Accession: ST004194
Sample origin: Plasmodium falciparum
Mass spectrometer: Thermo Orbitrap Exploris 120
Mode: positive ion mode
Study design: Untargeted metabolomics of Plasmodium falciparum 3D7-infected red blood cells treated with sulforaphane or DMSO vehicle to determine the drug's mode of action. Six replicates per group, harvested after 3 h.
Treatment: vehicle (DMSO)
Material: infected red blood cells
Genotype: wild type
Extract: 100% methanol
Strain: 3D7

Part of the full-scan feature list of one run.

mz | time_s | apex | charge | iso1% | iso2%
70.065 | 528 | 4.5e5 | - | - | -
184.064 | 528 | 2.2e5 | - | - | -
145.133 | 529 | 3.2e5 | - | - | -
895.424 | 530 | 3.7e5 | - | - | -
327.166 | 530 | 3.6e5 | - | - | -
244.129 | 531 | 2.3e5 | - | - | -
212.089 | 532 | 7.2e5 | - | - | -
191.103 | 532 | 3.4e5 | - | - | -
274.158 | 532 | 3.1e5 | - | - | -
388.157 | 532 | 3.0e5 | - | - | -
855.727 | 532 | 2.9e5 | - | - | -
340.747 | 532 | 2.7e5 | - | - | -
768.554 | 532 | 2.5e5 | - | - | -
855.602 | 532 | 2.3e5 | - | - | -
326.281 | 532 | 2.1e5 | - | - | -
104.071 | 533 | 2.3e6 | - | - | -
894.420 | 533 | 9.4e5 | - | - | -
447.714 | 533 | 3.3e5 | - | - | -
760.981 | 533 | 2.9e5 | - | - | -
284.160 | 533 | 2.5e5 | - | - | -
759.638 | 533 | 2.2e5 | - | - | -
173.128 | 533 | 2.2e5 | - | - | -
340.750 | 533 | 2.2e5 | - | - | -
162.112 | 533 | 1.9e6 | - | - | -
133.032 | 533 | 1.7e6 | - | - | -
174.112 | 533 | 1.5e6 | - | - | -
75.613 | 533 | 1.4e6 | - | - | -
104.053 | 533 | 9.1e5 | - | - | -
245.186 | 533 | 8.3e5 | - | - | -
187.102 | 533 | 7.1e5 | - | - | -
515.225 | 533 | 6.1e5 | 1 | 34 | -
760.870 | 533 | 4.7e5 | - | - | -
227.168 | 533 | 3.7e5 | - | - | -
717.468 | 533 | 2.8e5 | - | - | -
768.595 | 533 | 2.4e5 | - | - | -
368.425 | 533 | 2.3e5 | - | - | -
838.561 | 533 | 2.3e5 | - | - | -
138.055 | 534 | 2.2e6 | 1 | 9 | -
334.161 | 534 | 1.2e6 | - | - | -
413.276 | 534 | 7.8e5 | 1 | 21 | -
765.228 | 534 | 5.0e5 | 1 | 47 | -
247.129 | 534 | 4.7e5 | - | - | -
187.115 | 534 | 3.5e5 | - | - | -
679.481 | 534 | 3.3e5 | - | - | -
559.334 | 534 | 3.2e5 | - | - | -
471.220 | 534 | 2.8e5 | - | - | -
221.113 | 534 | 2.5e5 | - | - | -
454.368 | 534 | 2.4e5 | - | - | -
855.351 | 535 | 4.1e5 | - | - | -
361.146 | 535 | 3.3e5 | - | - | -
656.253 | 535 | 2.5e5 | - | - | -
684.883 | 535 | 2.2e5 | - | - | -
857.379 | 536 | 5.9e5 | - | - | -
687.201 | 536 | 2.9e5 | - | - | -
187.103 | 537 | 7.5e5 | - | - | -
72.081 | 538 | 1.1e6 | - | - | -
234.097 | 538 | 3.6e5 | - | - | -
356.143 | 538 | 2.8e5 | - | - | -
858.382 | 539 | 2.6e5 | - | - | -
467.225 | 539 | 2.6e5 | - | - | -
104.071 | 540 | 2.2e6 | - | - | -
70.065 | 540 | 1.2e6 | - | - | -
188.105 | 540 | 8.4e5 | - | - | -
446.225 | 540 | 4.5e5 | - | - | -
217.124 | 540 | 4.3e5 | - | - | -
217.110 | 540 | 3.6e5 | - | - | -
257.124 | 540 | 3.2e5 | - | - | -
102.055 | 540 | 3.0e5 | - | - | -
205.118 | 541 | 9.4e5 | - | - | -
684.784 | 541 | 4.9e5 | - | - | -
679.550 | 541 | 4.5e5 | - | - | -
236.150 | 541 | 4.4e5 | - | - | -
453.316 | 541 | 4.4e5 | - | - | -
219.122 | 541 | 4.0e5 | - | - | -
472.232 | 541 | 2.7e5 | - | - | -
340.282 | 541 | 2.2e5 | - | - | -
227.677 | 542 | 1.0e6 | - | - | -
276.728 | 542 | 3.9e5 | - | - | -
435.332 | 542 | 2.8e5 | - | - | -
430.202 | 542 | 2.6e5 | - | - | -
186.113 | 543 | 2.5e5 | - | - | -
400.244 | 544 | 5.0e5 | - | - | -
684.683 | 545 | 6.0e5 | - | - | -
217.113 | 545 | 3.9e5 | - | - | -
498.231 | 545 | 3.8e5 | - | - | -
217.127 | 545 | 3.3e5 | - | - | -
453.377 | 545 | 2.2e5 | - | - | -
684.381 | 545 | 7.1e5 | - | - | -
172.133 | 545 | 3.8e5 | - | - | -
331.254 | 545 | 3.7e5 | - | - | -
223.634 | 545 | 2.9e5 | - | - | -
820.267 | 545 | 2.8e5 | 1 | 51 | -
626.234 | 545 | 2.1e5 | - | - | -
112.087 | 546 | 1.2e6 | - | - | -
429.210 | 546 | 9.7e5 | - | - | -
416.185 | 546 | 6.7e5 | - | - | -
127.073 | 546 | 3.0e5 | - | - | -
279.159 | 546 | 2.4e5 | - | - | -
453.364 | 548 | 1.0e6 | 1 | 24 | -
340.273 | 548 | 7.7e5 | 2 | 31 | -
679.550 | 548 | 6.0e5 | - | - | -
720.321 | 548 | 5.1e5 | 1 | 37 | -
227.183 | 548 | 4.2e5 | - | - | -
229.182 | 548 | 3.5e5 | - | - | -
418.291 | 549 | 1.1e6 | - | - | -
95.060 | 549 | 1.1e6 | - | - | -
206.103 | 549 | 9.8e5 | - | - | -
684.482 | 549 | 9.6e5 | - | - | -
288.203 | 549 | 9.5e5 | - | - | -
270.145 | 549 | 9.2e5 | 1 | 18 | -
348.773 | 549 | 7.5e5 | 2 | 49 | -
760.537 | 549 | 6.2e5 | - | - | -
212.090 | 549 | 6.0e5 | - | - | -
225.132 | 549 | 5.3e5 | - | - | -
526.874 | 549 | 2.9e5 | - | - | -
340.749 | 549 | 2.6e5 | - | - | -
680.013 | 549 | 2.6e5 | - | - | -
464.836 | 549 | 2.6e5 | - | - | -
476.374 | 549 | 2.4e5 | - | - | -
260.149 | 549 | 2.1e5 | - | - | -
443.287 | 550 | 2.4e5 | - | - | -
245.150 | 550 | 2.2e5 | - | - | -
217.124 | 551 | 2.5e5 | - | - | -
310.176 | 551 | 2.4e5 | - | - | -
193.134 | 551 | 2.4e5 | - | - | -
154.134 | 551 | 2.4e5 | - | - | -
810.133 | 551 | 2.3e5 | - | - | -
362.086 | 552 | 2.2e5 | - | - | -
366.133 | 553 | 8.0e5 | - | - | -
260.197 | 553 | 6.2e5 | - | - | -
349.767 | 554 | 6.9e5 | - | - | -
855.601 | 554 | 3.0e5 | - | - | -
428.276 | 555 | 4.7e5 | - | - | -
455.181 | 555 | 4.3e5 | - | - | -
464.334 | 555 | 2.5e5 | - | - | -
127.050 | 555 | 1.7e6 | - | - | -
189.123 | 555 | 5.8e5 | - | - | -
228.117 | 555 | 3.8e5 | - | - | -
613.182 | 555 | 2.7e5 | - | - | -
224.113 | 555 | 2.7e5 | - | - | -
177.087 | 556 | 6.1e5 | - | - | -
244.093 | 556 | 6.1e5 | - | - | -
207.124 | 556 | 3.5e5 | - | - | -
315.159 | 556 | 3.2e5 | - | - | -
293.136 | 556 | 2.5e5 | - | - | -
638.572 | 556 | 2.3e5 | - | - | -
160.097 | 557 | 9.7e5 | - | - | -
438.202 | 557 | 3.7e5 | - | - | -
435.332 | 557 | 2.2e5 | - | - | -
423.183 | 558 | 1.7e6 | - | - | -
246.091 | 558 | 6.9e5 | - | - | -
257.153 | 558 | 4.3e5 | - | - | -
112.050 | 558 | 3.0e5 | - | - | -
684.984 | 558 | 2.5e5 | - | - | -
218.113 | 559 | 4.9e5 | - | - | -
226.180 | 559 | 3.4e5 | - | - | -
192.123 | 560 | 3.2e5 | - | - | -
168.069 | 560 | 2.4e5 | - | - | -
229.179 | 560 | 2.2e5 | - | - | -
276.196 | 561 | 1.4e6 | - | - | -
212.090 | 562 | 6.1e5 | - | - | -
314.220 | 562 | 2.5e5 | - | - | -
222.112 | 563 | 8.0e5 | - | - | -
186.076 | 563 | 3.5e5 | - | - | -
211.180 | 564 | 5.6e5 | - | - | -
625.237 | 564 | 3.3e5 | - | - | -
195.088 | 564 | 2.8e5 | - | - | -
684.281 | 564 | 2.3e5 | - | - | -
301.179 | 564 | 2.2e5 | - | - | -
349.275 | 564 | 2.2e5 | - | - | -
424.186 | 565 | 8.2e5 | - | - | -
204.087 | 565 | 7.3e5 | - | - | -
238.099 | 565 | 2.4e5 | - | - | -
454.368 | 565 | 2.2e5 | - | - | -
402.144 | 565 | 3.1e5 | - | - | -
340.272 | 566 | 6.0e5 | 2 | 44 | -
342.177 | 566 | 4.7e5 | - | - | -
235.080 | 566 | 3.6e5 | - | - | -
130.089 | 566 | 2.2e5 | - | - | -
356.254 | 567 | 4.3e5 | - | - | -
227.183 | 567 | 4.0e5 | - | - | -
384.180 | 567 | 2.3e5 | - | - | -
300.203 | 567 | 2.3e5 | - | - | -
214.102 | 568 | 1.2e6 | - | - | -
582.423 | 568 | 2.7e5 | - | - | -
502.312 | 568 | 2.7e5 | - | - | -
84.081 | 569 | 1.7e6 | - | - | -
176.128 | 569 | 1.6e6 | - | - | -
745.256 | 569 | 8.7e5 | 1 | 47 | -
220.634 | 569 | 7.4e5 | - | - | -
198.089 | 569 | 3.8e5 | - | - | -
247.129 | 570 | 1.6e6 | - | - | -
464.218 | 570 | 8.7e5 | - | - | -
227.168 | 570 | 3.7e5 | - | - | -
100.076 | 570 | 3.5e5 | - | - | -
300.195 | 570 | 3.4e5 | - | - | -
212.088 | 571 | 7.5e5 | - | - | -
497.337 | 571 | 4.8e5 | - | - | -
618.184 | 571 | 3.6e5 | - | - | -
506.225 | 572 | 4.2e5 | - | - | -
